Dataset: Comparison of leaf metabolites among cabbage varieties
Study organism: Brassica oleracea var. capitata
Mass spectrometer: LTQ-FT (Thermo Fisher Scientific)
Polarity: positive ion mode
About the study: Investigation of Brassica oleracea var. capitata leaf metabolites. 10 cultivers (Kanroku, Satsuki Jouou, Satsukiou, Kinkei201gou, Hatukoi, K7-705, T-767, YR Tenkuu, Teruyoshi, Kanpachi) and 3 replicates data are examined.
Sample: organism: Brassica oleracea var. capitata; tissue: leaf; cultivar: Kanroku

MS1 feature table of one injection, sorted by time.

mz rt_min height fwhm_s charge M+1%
810.455 5.74 1.5e4 17 - -
610.307 5.74 1.1e4 19 - -
811.879 5.74 1.1e4 17 - -
1102.618 5.74 9.8e3 15 - -
310.994 5.74 7.0e3 7 - -
812.406 5.74 4.7e3 13 - -
269.948 5.79 6.5e3 11 - -
834.411 5.87 1.4e4 20 1 32
1124.724 5.87 1.2e4 22 - -
1125.545 5.87 4.9e3 19 - -
265.954 5.90 4.7e4 17 - -
818.417 5.90 4.7e4 7 1 29
267.951 5.90 4.7e4 17 - -
609.238 5.90 4.0e4 13 1 17
625.277 5.90 3.6e4 17 - -
540.948 5.90 2.8e4 15 - -
1360.769 5.90 2.7e4 12 2 150
641.272 5.90 1.6e4 17 - -
379.039 5.90 1.1e4 7 - -
810.957 5.90 1.1e4 17 - -
1102.636 5.90 9.7e3 17 - -
309.986 5.90 9.0e3 12 - -
1362.773 5.90 9.0e3 25 - -
541.283 5.90 8.7e3 9 - -
1116.059 5.90 8.3e3 27 - -
608.276 5.90 8.2e3 10 - -
1217.520 5.90 7.6e3 19 1 58
829.392 5.90 5.8e3 15 - -
611.278 5.90 5.2e3 19 - -
1081.225 5.90 4.7e3 17 - -
236.184 6.09 2.2e4 8 - -
380.031 6.19 3.4e4 11 - -
1495.782 6.21 2.1e4 10 - -
475.176 6.21 1.9e4 10 - -
203.150 6.28 4.4e4 5 - -
377.041 6.28 2.8e4 10 - -
379.038 6.28 2.7e4 16 - -
191.103 6.28 2.6e4 7 - -
414.045 6.28 1.8e4 9 - -
540.945 6.28 1.2e4 10 - -
